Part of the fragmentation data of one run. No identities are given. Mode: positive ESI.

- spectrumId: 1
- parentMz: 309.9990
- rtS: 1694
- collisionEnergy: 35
        MZ       Int.
---------------------
  201.9473        801
  204.0332       1766
  208.0928        518
  209.1163        814
  244.0567       3054
  245.2487        482
  246.0728       5786
  247.1213        849
  267.9001       3904
  282.0853      10000

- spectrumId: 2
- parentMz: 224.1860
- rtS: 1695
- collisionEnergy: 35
        MZ       Int.
---------------------
  161.0485        475
  178.0887        620
  183.0495       4641
  192.1210        845
  193.2477        884
  196.1891        634
  197.0939        670
  206.0732        698
  207.0853      10000
  208.1174       7246

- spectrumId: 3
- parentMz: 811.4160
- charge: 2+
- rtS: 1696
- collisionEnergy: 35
        MZ       Int.
---------------------
  666.4619       1610
  680.2310       5254
  680.9655       1409
  722.7755       1454
  736.7744      10000
  737.4500       3347
  788.3068       1392
  788.9782       1204
  793.5767       1086
 1165.4777       2045

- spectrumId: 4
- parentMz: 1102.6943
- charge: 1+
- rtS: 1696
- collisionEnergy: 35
        MZ       Int.
---------------------
  485.2733       1368
  486.2592       1382
  504.3067        804
  647.3545       1820
  648.4395       2930
  665.2159       7007
  666.2411      10000
  892.2384       1376
 1044.4775       2402
 1084.5139       4441

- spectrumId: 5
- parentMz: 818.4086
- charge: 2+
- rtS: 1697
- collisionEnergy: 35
        MZ       Int.
---------------------
  679.7253       3491
  680.3548       1910
  736.5277       5591
  744.4786       1758
  777.7397       3174
  778.5478       1832
  786.5610      10000
 1065.4023       1708
 1164.5232       3557
 1165.5763       2053

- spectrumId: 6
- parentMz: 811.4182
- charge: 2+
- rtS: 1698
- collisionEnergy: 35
        MZ       Int.
---------------------
  666.3318       1865
  679.9160       1259
  680.5883       4973
  723.2160       1244
  736.7741      10000
  737.4848       2810
  788.5247       1470
  794.0372        786
 1164.6526        809
 1165.5448       1542

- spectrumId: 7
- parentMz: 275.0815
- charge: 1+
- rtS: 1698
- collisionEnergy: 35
        MZ       Int.
---------------------
  147.0611       6108
  148.0983       5112
  149.0880       6294
  153.0110       5781
  154.0615       6709
  155.0549      10000
  180.1576        388
  181.0651        657
  191.0865        828
  233.1024        792

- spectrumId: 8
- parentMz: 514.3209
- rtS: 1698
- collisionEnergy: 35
        MZ       Int.
---------------------
  325.1404       1769
  378.3993       9556
  431.3999       3220
  432.8757       3813
  436.2859       2206
  440.2242       3560
  469.0737       3582
  478.3995       2466
  486.2690       6226
  496.2819      10000

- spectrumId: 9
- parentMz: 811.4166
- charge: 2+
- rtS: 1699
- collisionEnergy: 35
        MZ       Int.
---------------------
  666.3010        987
  680.2421       3599
  680.9754       1075
  722.9833       1317
  736.9312      10000
  788.4660       1906
  793.6525        707
 1066.4205        582
 1164.6361        630
 1165.5625       1400

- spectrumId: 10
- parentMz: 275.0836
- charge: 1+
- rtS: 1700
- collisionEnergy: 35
        MZ       Int.
---------------------
  147.0785       5928
  148.0703       4846
  149.1699       5938
  153.0281       5000
  154.0626       5947
  155.0706      10000
  181.0982        602
  190.1699        367
  191.1467        529
  233.1360        605

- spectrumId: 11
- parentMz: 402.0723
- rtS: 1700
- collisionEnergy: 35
        MZ       Int.
---------------------
  201.1789       4673
  227.1531       5005
  287.2351       7012
  288.0377       5356
  321.7384       3052
  355.9521      10000
  357.0054       5356
  366.2981       3545
  383.2987       7197
  384.2363       7588

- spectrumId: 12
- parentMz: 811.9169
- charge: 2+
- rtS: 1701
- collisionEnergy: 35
        MZ       Int.
---------------------
  666.6469       1506
  680.1148       2418
  680.9623       5132
  723.5816       1576
  736.7513       3965
  737.3856      10000
  738.0328       2061
  789.0101       2900
  794.0704       1663
 1166.4648       1665

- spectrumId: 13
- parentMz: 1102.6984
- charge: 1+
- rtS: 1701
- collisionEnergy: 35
        MZ       Int.
---------------------
  485.2740       1490
  486.2793       1934
  608.2793        785
  647.2488       2043
  648.2489       1971
  665.2480       5327
  666.2686      10000
  892.3218       1157
 1044.4286       1921
 1084.6151       4290

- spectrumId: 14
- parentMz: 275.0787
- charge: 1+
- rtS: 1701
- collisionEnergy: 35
        MZ       Int.
---------------------
  147.0434       5742
  148.0693       4934
  149.1082       6450
  153.0042       5322
  154.0604       6494
  155.0844      10000
  181.1359        512
  191.1597        511
  233.1512        699
  257.0979        318

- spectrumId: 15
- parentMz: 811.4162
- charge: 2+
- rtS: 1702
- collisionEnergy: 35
        MZ       Int.
---------------------
  666.1796       1191
  680.2256       4917
  680.9564       1337
  722.7972       1099
  736.7527      10000
  737.4566       3101
  788.3416       1752
  793.6302        988
 1164.5222        895
 1165.5054       1737

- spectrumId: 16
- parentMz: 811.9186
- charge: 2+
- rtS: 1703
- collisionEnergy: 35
        MZ       Int.
---------------------
  666.9256       1119
  680.5720       5161
  681.4352       1100
  723.4821       1548
  736.2852       1207
  737.2661      10000
  737.9982       1682
  788.7997       1689
 1165.5336        875
 1166.5181       1239

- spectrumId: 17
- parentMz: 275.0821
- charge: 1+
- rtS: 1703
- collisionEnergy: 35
        MZ       Int.
---------------------
  107.1418        385
  147.0872       5562
  148.0831       5186
  149.0631       6050
  153.0123       4536
  154.0814       6489
  155.0497      10000
  181.1403        562
  191.1259        599
  233.1224        692

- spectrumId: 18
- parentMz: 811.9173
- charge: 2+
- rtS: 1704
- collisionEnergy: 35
        MZ       Int.
---------------------
  667.0201        944
  680.2752       2834
  680.9980       3848
  723.5086       1069
  736.6655       2800
  737.4470      10000
  788.9525       2125
  794.7062        756
 1165.5240       1234
 1166.5327       1580

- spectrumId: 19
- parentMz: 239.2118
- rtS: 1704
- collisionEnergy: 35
        MZ       Int.
---------------------
  133.0895       9517
  163.0391       4397
  195.1955       4756
  197.2178       9409
  197.8883       9214
  203.0189       4526
  207.2498       4087
  210.2660       8496
  211.1373      10000
  220.9987       5908

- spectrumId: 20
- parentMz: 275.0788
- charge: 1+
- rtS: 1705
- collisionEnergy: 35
        MZ       Int.
---------------------
  107.0956        693
  147.0130       5728
  148.0816       5869
  149.0443       6265
  153.0533       5503
  154.0357       6279
  155.0887      10000
  181.0734        581
  191.1858        770
  233.0297        922

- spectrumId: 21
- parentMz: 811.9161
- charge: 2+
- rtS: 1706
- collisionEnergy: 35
        MZ       Int.
---------------------
  680.5553       5684
  681.3777       1377
  723.1695       1598
  736.7618       3784
  737.5300      10000
  788.8145       1890
  794.4878        942
 1067.4927        764
 1165.6099       1130
 1166.6348       1210

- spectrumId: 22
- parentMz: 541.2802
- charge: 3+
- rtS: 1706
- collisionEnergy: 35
        MZ       Int.
---------------------
  491.3533       1263
  497.9130        390
  509.7277        903
  525.6851        517
  680.1756        448
  736.4975      10000

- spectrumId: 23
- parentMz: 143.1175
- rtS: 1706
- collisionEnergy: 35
        MZ       Int.
---------------------
   69.1028        334
   71.0478        464
  102.0547       2859
  107.1255        422
  125.1060      10000

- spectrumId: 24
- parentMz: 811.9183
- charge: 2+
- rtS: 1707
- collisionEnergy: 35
        MZ       Int.
---------------------
  666.9362       1365
  680.6541       4609
  681.4312       1021
  723.4043       1349
  736.6421       2864
  737.5838      10000
  788.8146       2423
  794.1080       1018
 1165.5370        970
 1166.5088       1393

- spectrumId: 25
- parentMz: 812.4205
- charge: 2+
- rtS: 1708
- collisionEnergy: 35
        MZ       Int.
---------------------
  666.7002        967
  680.2343       1825
  681.1232       4700
  723.2328       1248
  736.7504       2825
  737.7253      10000
  738.4911       1278
  789.4758       2678
 1166.5232       1355
 1167.5004       1113

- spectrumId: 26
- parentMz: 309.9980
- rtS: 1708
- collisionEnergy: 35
        MZ       Int.
---------------------
  177.0673        541
  202.0479        842
  204.0273       2013
  208.0119        494
  209.0365        534
  244.0025       2683
  245.9973       5718
  247.1282        653
  267.9229       3584
  281.9660      10000

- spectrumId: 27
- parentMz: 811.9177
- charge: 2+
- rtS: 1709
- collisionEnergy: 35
        MZ       Int.
---------------------
  666.7242       1487
  680.3162       3953
  681.0326       3948
  723.5558       1656
  736.8989       5928
  737.5628      10000
  789.0500       2529
  794.0756       1451
 1165.6262       1289
 1166.5504       1501

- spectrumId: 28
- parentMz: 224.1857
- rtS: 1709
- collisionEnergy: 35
        MZ       Int.
---------------------
  161.0490       2235
  179.9532       1760
  183.0103       1908
  188.2140       1533
  190.1380       1156
  192.0733       1053
  193.0199       1409
  206.0365       2764
  207.1473      10000
  208.1367       5962

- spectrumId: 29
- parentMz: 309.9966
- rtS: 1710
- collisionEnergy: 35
        MZ       Int.
---------------------
  177.0840        539
  202.0762        927
  204.1375       1603
  209.0423        492
  244.0179       2690
  245.0434        418
  246.0023       5454
  247.0383        669
  267.9991       3530
  281.9821      10000

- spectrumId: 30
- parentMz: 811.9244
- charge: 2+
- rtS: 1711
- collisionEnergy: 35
        MZ       Int.
---------------------
  666.5964       1603
  680.1462       2769
  680.8974       6689
  723.5131       2108
  736.8448       7881
  737.5424      10000
  788.9778       3362
 1165.5377       1370
 1166.4644       2316
 1223.5994        864

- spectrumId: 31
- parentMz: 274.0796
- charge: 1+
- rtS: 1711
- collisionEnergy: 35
        MZ       Int.
---------------------
  147.0955       6499
  148.1804       9683
  153.0506      10000
  154.0524       9082
  179.1159        414
  180.1149        699
  189.0790        379
  190.1465        738
  232.0146       1096
  256.2021        408

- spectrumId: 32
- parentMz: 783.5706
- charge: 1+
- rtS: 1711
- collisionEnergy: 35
        MZ       Int.
---------------------
  502.3236       3835
  521.3264       1992
  532.8937       3997
  567.7186       2444
  621.5676       2554
  622.4883      10000
  645.4183       1409
  702.0396       2139
  747.4343       2040
  765.5135       1842

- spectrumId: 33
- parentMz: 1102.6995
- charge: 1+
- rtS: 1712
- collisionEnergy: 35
        MZ       Int.
---------------------
  485.2462       1962
  486.2231       2057
  608.3558       1021
  647.1812       2512
  648.2219       4329
  665.2782       7573
  666.2817      10000
  892.4728       1498
 1044.3647       3547
 1084.6653       5029

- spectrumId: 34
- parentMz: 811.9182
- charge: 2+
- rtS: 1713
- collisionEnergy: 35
        MZ       Int.
---------------------
  666.2048        719
  666.9825       1055
  680.2513       2556
  680.9767       3098
  736.5919       2534
  737.4177      10000
  789.0052       2903
  794.0880       1168
 1165.4941       1111
 1166.4626       1453

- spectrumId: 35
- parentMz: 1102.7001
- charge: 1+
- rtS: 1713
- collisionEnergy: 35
        MZ       Int.
---------------------
  485.3217        885
  486.3115       2852
  647.3024       2107
  648.3578       2322
  665.2393       6650
  666.3215      10000
  892.3295       1060
  971.5322       1077
 1044.5004       2336
 1084.5510       4487

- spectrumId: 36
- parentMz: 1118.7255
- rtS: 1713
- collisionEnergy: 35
        MZ       Int.
---------------------
  564.9552       4380
  635.5244       5073
  711.3693       3342
  793.3317      10000
  837.1836       2893
  955.9875       8687
  987.4531       2891
 1064.4204       2891
 1080.8875       6245
 1082.3440       4480

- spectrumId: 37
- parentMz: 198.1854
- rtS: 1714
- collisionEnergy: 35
        MZ       Int.
---------------------
   79.0468       2494
   81.0479       6196
   93.1290       4153
   97.1043      10000
  100.0971       3347
  107.1234       6714
  111.1162       4258
  114.1533       3765
  121.1614       5947
  125.1676       2347

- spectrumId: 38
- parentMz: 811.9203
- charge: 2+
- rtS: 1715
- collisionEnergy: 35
        MZ       Int.
---------------------
  666.9610       1061
  680.2761       2693
  681.0053       3855
  723.3434       1021
  736.6802       2720
  737.4379      10000
  788.9395       2622
  794.1678       1112
 1165.5480       1108
 1166.4911       1591

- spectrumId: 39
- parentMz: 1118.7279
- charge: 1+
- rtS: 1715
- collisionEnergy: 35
        MZ       Int.
---------------------
  610.3071       1572
  776.5544       2455
  835.2512      10000
  956.0122       2822
  989.3828       3379

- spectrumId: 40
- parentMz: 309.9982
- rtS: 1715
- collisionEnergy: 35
        MZ       Int.
---------------------
  176.9685        424
  201.9637        783
  203.9548       1973
  209.1092        597
  244.0524       2959
  245.0380        432
  246.0446       5796
  247.1353        851
  267.9557       3845
  282.0086      10000

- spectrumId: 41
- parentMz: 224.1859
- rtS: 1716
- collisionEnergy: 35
        MZ       Int.
---------------------
  160.8893        556
  180.0227        463
  183.0361       2218
  188.9496        750
  192.1459        530
  197.0814        417
  206.2542        776
  207.1891      10000
  208.1487       4727
  210.1538        323

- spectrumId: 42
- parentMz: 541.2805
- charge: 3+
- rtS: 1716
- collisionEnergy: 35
        MZ       Int.
---------------------
  491.3926       1361
  497.8853        509
  509.7381        979
  525.8211        518
  680.0250        526
  736.5992      10000

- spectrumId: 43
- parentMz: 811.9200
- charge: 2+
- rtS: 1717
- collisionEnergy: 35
        MZ       Int.
---------------------
  666.6209       1809
  680.2391       2573
  680.9716       3950
  723.1757       1324
  736.6985       2883
  737.4499      10000
  788.8908       2355
  793.8994       1075
 1165.5005        919
 1166.4679       1373

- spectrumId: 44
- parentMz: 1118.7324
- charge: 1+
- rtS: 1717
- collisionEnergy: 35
        MZ       Int.
---------------------
  707.6871      10000
  794.2502       9937
 1004.6185       4814
 1049.1992       6763
 1060.5610       8237

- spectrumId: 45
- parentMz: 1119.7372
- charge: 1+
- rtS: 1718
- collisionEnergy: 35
        MZ       Int.
---------------------
  393.7123       1172
  549.3197       1166
  629.9019       2488
  795.3597       5425
  913.4565        859
  939.3353       2549
  957.2399      10000
 1060.9331        952
 1083.6270       1127
 1101.6848       2162

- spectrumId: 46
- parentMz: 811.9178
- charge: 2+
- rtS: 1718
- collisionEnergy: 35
        MZ       Int.
---------------------
  666.6979       1571
  680.2314       2939
  680.9703       5112
  723.2261       1866
  736.6758       3479
  737.3243      10000
  737.9494       2695
  788.8227       2020
  794.1409       1429
 1166.4861       1847

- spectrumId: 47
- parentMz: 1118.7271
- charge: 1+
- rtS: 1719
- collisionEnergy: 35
        MZ       Int.
---------------------
  342.1384       3884
  680.9223       3589
  794.3087       3564
  798.4619       3455
  881.4854       4363
  920.6344       2600
  955.0785       2286
  955.9222       6143
 1062.8140       5200
 1100.6964      10000

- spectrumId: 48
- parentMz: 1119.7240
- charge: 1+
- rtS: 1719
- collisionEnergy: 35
        MZ       Int.
---------------------
  450.9726        812
  528.4178        707
  649.1472        759
  733.3574        961
  751.2233        807
  777.5845       1333
  795.4271       5317
  830.2159       1102
  957.2834      10000
 1011.0472       1582

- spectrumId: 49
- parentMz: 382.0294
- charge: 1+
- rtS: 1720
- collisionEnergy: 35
        MZ       Int.
---------------------
  313.9400      10000

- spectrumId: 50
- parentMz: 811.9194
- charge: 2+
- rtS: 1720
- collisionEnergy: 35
        MZ       Int.
---------------------
  666.9893       1084
  680.1465       2026
  680.9046       4785
  723.5294       1407
  736.6064       3005
  737.4749      10000
  788.9832       2656
 1165.4727        927
 1166.5186       1725
 1223.4696        887

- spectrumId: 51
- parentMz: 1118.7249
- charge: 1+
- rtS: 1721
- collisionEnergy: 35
        MZ       Int.
---------------------
  640.6929       1740
  956.2417      10000
  964.2711       5757

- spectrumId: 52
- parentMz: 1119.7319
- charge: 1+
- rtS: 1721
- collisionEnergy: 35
        MZ       Int.
---------------------
  738.4219       1655
  778.1321       1351
  795.3715      10000
  957.1649       6416
  968.7579       2144
  980.6555       1432
 1049.7148       2108
 1057.5604       1335
 1083.4268       1498
 1087.2443       1365

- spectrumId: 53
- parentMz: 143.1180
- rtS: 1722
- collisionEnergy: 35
        MZ       Int.
---------------------
   83.1143        409
  102.0075       2488
  106.9587        453
  114.8661        395
  125.0372      10000
  134.1318        307

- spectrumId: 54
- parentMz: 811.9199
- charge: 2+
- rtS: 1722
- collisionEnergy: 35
        MZ       Int.
---------------------
  666.7781       1298
  680.6203       5195
  681.5023        986
  723.4462       1002
  736.6666       2834
  737.4691      10000
  788.9899       2252
  793.8338        809
 1165.5232       1005
 1166.4844       1212

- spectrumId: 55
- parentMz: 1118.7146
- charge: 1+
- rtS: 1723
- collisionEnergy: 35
        MZ       Int.
---------------------
  357.3366       4563
  583.6199       2198
  609.2769       5522
  707.5286       4146
  945.8207       5508
  984.7699      10000

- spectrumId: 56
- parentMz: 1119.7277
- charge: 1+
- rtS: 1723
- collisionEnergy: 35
        MZ       Int.
---------------------
  351.4226        568
  681.0854        607
  751.3679       1559
  767.1826       1230
  795.2826       1713
  837.2737       1163
  957.2759      10000
 1081.7239        828
 1083.3987       2098
 1092.4130       1367

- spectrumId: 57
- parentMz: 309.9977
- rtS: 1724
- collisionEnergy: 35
        MZ       Int.
---------------------
  174.9973        383
  201.9775        779
  204.0557       1693
  209.0691        749
  244.0313       2527
  245.2820        733
  246.0237       4973
  247.0650        986
  267.9312       3633
  281.9666      10000

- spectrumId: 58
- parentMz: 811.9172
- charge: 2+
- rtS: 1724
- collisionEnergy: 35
        MZ       Int.
---------------------
  667.0074       1030
  680.1708       1906
  680.9288       3918
  723.1796        970
  737.1456      10000
  737.9435       2009
  788.8073       1696
  789.5927        958
 1165.5537       1283
 1166.5864       1149

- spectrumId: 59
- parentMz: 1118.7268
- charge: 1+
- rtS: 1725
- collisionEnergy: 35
        MZ       Int.
---------------------
  795.0244      10000
  994.7275       7900

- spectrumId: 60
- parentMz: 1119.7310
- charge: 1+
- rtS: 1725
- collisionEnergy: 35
        MZ       Int.
---------------------
  422.4359       2825
  451.3660       2676
  611.3119       3843
  759.2175       6680
  763.3506       5303
  795.1823       3542
  796.3253       3914
  957.3311      10000
 1083.4509       6255
 1101.5902       4380

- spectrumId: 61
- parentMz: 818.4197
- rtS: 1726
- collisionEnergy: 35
        MZ       Int.
---------------------
  665.9671       2423
  679.9877       7607
  722.5427       2499
  736.5393      10000
  744.4850       1913
  777.7851       6021
  778.6122       1255
  786.3466       9702
  786.9539       5869
  801.1393       2278

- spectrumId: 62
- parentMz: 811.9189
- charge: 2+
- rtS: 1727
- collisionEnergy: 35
        MZ       Int.
---------------------
  680.1838       2266
  680.9398       5679
  723.5877       1450
  736.6589       4028
  737.3503      10000
  738.0652       2288
  789.0062       3174
  794.4471       1257
 1165.4615       1265
 1166.4979       1932

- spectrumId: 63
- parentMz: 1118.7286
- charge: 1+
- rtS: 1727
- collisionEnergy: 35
        MZ       Int.
---------------------
  485.3250       6685
  505.0625       2805
  776.5068       4480
  779.3050      10000
  795.2091       3401
  867.1201       6953
  895.4402       2062
  920.3206       4482

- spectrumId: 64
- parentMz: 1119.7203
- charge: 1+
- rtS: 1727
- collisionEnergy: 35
        MZ       Int.
---------------------
  688.2758       3616
  750.8841       2976
  771.9740       2705
  795.2314       7163
  815.6335       5879
  837.3412       1414
  957.3678       9771
 1065.5417       1127
 1075.6899      10000
 1101.6128       9316

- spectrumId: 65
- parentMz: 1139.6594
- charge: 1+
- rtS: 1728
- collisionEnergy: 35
        MZ       Int.
---------------------
 1010.4761        592
 1053.6484        349
 1081.5344      10000
 1082.5569        399
 1111.5994        305
 1121.5341       3848

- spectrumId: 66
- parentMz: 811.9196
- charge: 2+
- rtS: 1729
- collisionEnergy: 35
        MZ       Int.
---------------------
  667.0367       1123
  680.0475       1436
  680.7429       4487
  681.4652        992
  723.5043       1548
  736.7414       4219
  737.4797      10000
  788.9308       1761
 1165.5071       1157
 1166.5249       1624

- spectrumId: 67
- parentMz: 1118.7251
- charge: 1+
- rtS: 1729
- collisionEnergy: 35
        MZ       Int.
---------------------
  609.1229       2374
  632.3010       2676
  690.6689       1892
  902.6896      10000
 1002.7397        925
 1100.2466       1014

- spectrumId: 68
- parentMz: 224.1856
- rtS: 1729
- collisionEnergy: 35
        MZ       Int.
---------------------
  159.0854        347
  161.0401        577
  168.0821        527
  183.1279       2861
  188.2014        706
  189.1066        601
  190.0088        529
  196.9614       1528
  207.1649      10000
  208.0784       7144

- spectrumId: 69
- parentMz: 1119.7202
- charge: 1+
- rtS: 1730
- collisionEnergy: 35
        MZ       Int.
---------------------
  644.3964       4075
  660.8407       2314
  712.8215       4785
  751.5955       2292
  760.4062       3611
  795.0791       1571
  829.1642      10000
 1028.7362       5889
 1101.3447       6875

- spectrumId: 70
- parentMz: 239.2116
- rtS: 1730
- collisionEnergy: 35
        MZ       Int.
---------------------
  133.0661       9370
  163.1426       2488
  177.0798       2766
  197.2206       8633
  197.9584       2654
  201.8468       3662
  204.0551       2944
  215.9719       2634
  221.1807       9702
  230.2916      10000

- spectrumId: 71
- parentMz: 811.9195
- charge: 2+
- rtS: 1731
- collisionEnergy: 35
        MZ       Int.
---------------------
  666.6454       1160
  680.1484       2333
  680.9245       4082
  723.2783       1382
  737.2131      10000
  738.0317       1696
  789.0689       1989
  794.1203       1427
 1165.5200       1179
 1166.4812       1281

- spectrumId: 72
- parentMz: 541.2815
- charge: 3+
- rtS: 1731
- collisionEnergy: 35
        MZ       Int.
---------------------
  491.3277       1110
  509.7383        767
  525.7811        490
  736.5082      10000
  737.4259        305

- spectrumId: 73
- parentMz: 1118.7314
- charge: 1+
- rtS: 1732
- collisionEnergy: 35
        MZ       Int.
---------------------
  621.0542       2695
  682.1610       2512
  764.5735       1583
  827.3932       3608
  884.9905       1511
  938.2328       4941
 1031.8151       6167
 1046.3831       3030
 1100.8044       1301
 1103.6575      10000

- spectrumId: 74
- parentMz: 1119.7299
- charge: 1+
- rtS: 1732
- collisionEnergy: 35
        MZ       Int.
---------------------
  409.2235       5361
  519.5013       1644
  558.6562       1853
  751.0478       5957
  795.3577      10000
  806.0254       3237
  955.1095       3813
 1046.1750       3582
 1054.8398       7866
 1065.2832       4905

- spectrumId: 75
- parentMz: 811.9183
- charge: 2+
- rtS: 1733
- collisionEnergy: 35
        MZ       Int.
---------------------
  666.7341       1692
  680.2656       3638
  680.9178       5781
  723.4716       1659
  736.8870       8188
  737.5340      10000
  788.8456       3147
  794.2344       1304
 1165.5083       1661
 1166.4425       2106

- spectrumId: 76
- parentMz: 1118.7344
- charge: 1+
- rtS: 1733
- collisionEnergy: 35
        MZ       Int.
---------------------
  560.6176       2893
  645.6073       5112
  841.1675       4148
  857.3843       7939
  953.8452       3645
 1087.2036      10000
 1099.7042       1743
 1100.3215       4585

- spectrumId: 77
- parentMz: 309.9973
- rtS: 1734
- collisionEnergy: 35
        MZ       Int.
---------------------
  177.0402        477
  202.0491       1017
  204.0663       1946
  208.0943        487
  209.1807        668
  244.1179       2715
  246.0504       5234
  247.1483        949
  267.9485       3835
  282.0819      10000

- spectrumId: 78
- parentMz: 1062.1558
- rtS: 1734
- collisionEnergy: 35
        MZ       Int.
---------------------
  699.4092       2944
  705.6177       4856
  737.3723      10000
  740.3975       3828
  753.4656       3650
  757.2328       3345
  852.4854       3459
  899.4015       9854
  964.6346       3057
 1043.1469       4009

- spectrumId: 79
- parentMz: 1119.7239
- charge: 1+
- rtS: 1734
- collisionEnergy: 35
        MZ       Int.
---------------------
  679.5543       1545
  772.0068      10000
  777.6314       3394
  795.0885       2362
  837.4753       1434
  863.3293       3179
  940.3481       5957
  957.1469       7046
 1101.0696       1918
 1101.8257       5352

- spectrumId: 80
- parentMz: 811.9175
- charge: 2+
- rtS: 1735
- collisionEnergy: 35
        MZ       Int.
---------------------
  666.9736       1456
  680.1530       2820
  680.9740       6143
  723.5438       1692
  736.9034       7622
  737.5361      10000
  788.9402       2976
  794.4744        956
 1165.4587       1604
 1166.4648       1636

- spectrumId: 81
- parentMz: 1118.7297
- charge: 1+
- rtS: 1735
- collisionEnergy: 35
        MZ       Int.
---------------------
  386.4049       2141
  604.4307       2578
  682.0568        912
  794.1498       3733
  956.4089      10000
 1082.8170       4023
 1100.0232       3015

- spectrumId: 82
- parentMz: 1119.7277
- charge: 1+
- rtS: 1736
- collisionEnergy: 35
        MZ       Int.
---------------------
  648.2261       1769
  722.2398        972
  777.1156       4082
  795.3032       9663
  933.4053       1654
  957.3346      10000
 1075.5709       5234

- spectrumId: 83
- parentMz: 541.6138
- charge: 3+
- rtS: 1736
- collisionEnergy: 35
        MZ       Int.
---------------------
  491.5140       1467
  509.8660        901
  525.9242        474
  680.1534        345
  736.7029      10000
  737.3903       1583

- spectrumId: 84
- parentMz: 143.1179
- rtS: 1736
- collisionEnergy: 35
        MZ       Int.
---------------------
   71.0057        446
   97.1038        976
  102.0256       1531
  107.0766        441
  125.0155      10000
  133.9857        539

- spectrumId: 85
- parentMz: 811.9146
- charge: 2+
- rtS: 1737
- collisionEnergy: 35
        MZ       Int.
---------------------
  666.6915       1119
  680.2492       2837
  680.9725       4587
  723.4623       1190
  736.8284       4856
  737.4962      10000
  788.7856       1888
  794.0630       1214
 1165.4858       1418
 1166.5032       1429

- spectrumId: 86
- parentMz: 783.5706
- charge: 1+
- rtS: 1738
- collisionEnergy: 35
        MZ       Int.
---------------------
  439.3978       8140
  503.4195      10000
  587.0152       5244
  644.3250       8291
  665.3703       7070
  693.3538       6587
  713.0862       8257
  739.2172       8301
  748.4498       5776
  765.6594       6738

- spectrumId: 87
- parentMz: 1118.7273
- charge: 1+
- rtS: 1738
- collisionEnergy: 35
        MZ       Int.
---------------------
  650.4425       1628
  776.4448       1927
  839.2191       1494
  920.3429       2474
  956.7649       6768
  989.3691       1000
 1060.9675       3450
 1074.5438       2227
 1102.4569      10000

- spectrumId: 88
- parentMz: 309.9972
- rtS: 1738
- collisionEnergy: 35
        MZ       Int.
---------------------
  177.0370        503
  202.0570        978
  204.0615       1917
  209.1758        599
  244.0385       2903
  245.2263        801
  246.0405       5786
  247.1080        829
  267.9681       3735
  281.9639      10000

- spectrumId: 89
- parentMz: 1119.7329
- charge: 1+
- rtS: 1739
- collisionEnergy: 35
        MZ       Int.
---------------------
  589.3936       4250
  733.4126       4941
  751.3256       6133
  837.5171       5103
  957.8386       5342
  971.4294      10000
 1036.5961       4792
 1059.5336       1465
 1075.4219       2024
 1101.5386       2793

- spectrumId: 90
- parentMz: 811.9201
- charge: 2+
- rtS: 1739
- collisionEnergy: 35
        MZ       Int.
---------------------
  667.0571        798
  680.1594       1909
  680.9384       3643
  723.5181       1053
  737.1465      10000
  737.9637       2013
  788.9008       1635
  794.4916        729
 1165.5785       1154
 1166.5387       1186

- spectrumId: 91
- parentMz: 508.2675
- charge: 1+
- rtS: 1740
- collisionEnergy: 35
        MZ       Int.
---------------------
  293.3467       1360
  349.2638        400
  367.2710      10000
  429.2228        485
  447.2241        568
  490.2130       1849

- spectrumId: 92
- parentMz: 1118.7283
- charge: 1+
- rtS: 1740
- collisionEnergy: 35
        MZ       Int.
---------------------
  521.3853       1092
  730.8793       2483
  794.6232       8853
  809.8259       6377
  996.2827       4329
 1056.7595      10000
 1082.3320       2852

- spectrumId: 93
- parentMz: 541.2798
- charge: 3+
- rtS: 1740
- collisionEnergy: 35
        MZ       Int.
---------------------
  491.1577        863
  491.7814        467
  509.7321        809
  525.5703        789
  736.4996      10000
  737.4079        344

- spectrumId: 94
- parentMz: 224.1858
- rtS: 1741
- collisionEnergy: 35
        MZ       Int.
---------------------
  153.1602        787
  178.0122       1231
  183.1207        989
  187.2244        643
  188.9444       1869
  191.9800        720
  196.1325       1818
  197.1099       1727
  207.2528      10000
  208.2028       6245

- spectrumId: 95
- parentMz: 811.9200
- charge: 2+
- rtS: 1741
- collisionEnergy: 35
        MZ       Int.
---------------------
  666.8354       1572
  680.1071       1943
  680.9105       4026
  723.5814       1272
  736.6114       3440
  737.4377      10000
  788.9191       2137
  794.1693        948
 1165.5156       1019
 1166.4819       1082

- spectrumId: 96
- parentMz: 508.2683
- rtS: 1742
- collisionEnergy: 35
        MZ       Int.
---------------------
  293.3327       1215
  349.3303        453
  367.2057      10000
  429.2812        480
  447.1453        488
  490.1629       1833

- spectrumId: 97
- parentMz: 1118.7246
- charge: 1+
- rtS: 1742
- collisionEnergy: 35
        MZ       Int.
---------------------
  581.5415       9702
  775.9167       2979
  834.6897       6499
  920.3267       6968
  938.1238       9199
  956.4121       4263
  960.6823       6724
 1100.5094      10000

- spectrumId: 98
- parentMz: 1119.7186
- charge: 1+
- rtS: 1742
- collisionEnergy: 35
        MZ       Int.
---------------------
  399.2841      10000
  656.5452       6562
  778.3549       7642
  784.4452       1843
  795.1094       1776
  934.5343       3062
  957.5792       1775
  981.9115       2299
 1026.2053       2827
 1048.6984       4216

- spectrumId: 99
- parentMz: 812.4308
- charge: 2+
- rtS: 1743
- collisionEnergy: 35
        MZ       Int.
---------------------
  667.1620       1324
  680.4878       2876
  681.2675       2737
  724.0914        939
  736.7496       2249
  737.7126      10000
  738.4760       1248
  789.2492       1786
  794.6434       1186
 1166.5585        976

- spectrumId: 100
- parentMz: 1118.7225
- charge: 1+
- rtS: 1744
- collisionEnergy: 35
        MZ       Int.
---------------------
  338.3715       5938
  502.4029       1880
  745.6375       7183
  794.6488        809
  808.3693       2703
  869.9835       2084
  902.2056       2537
  943.1567       6792
 1097.8823       2208
 1100.4805      10000

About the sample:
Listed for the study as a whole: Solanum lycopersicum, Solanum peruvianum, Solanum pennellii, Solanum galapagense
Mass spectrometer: LTQ-FT (Thermo Fisher Scientific)
Run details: tissue: fruit; cultivar: Micro-Tom; organism: Solanum lycopersicum
Data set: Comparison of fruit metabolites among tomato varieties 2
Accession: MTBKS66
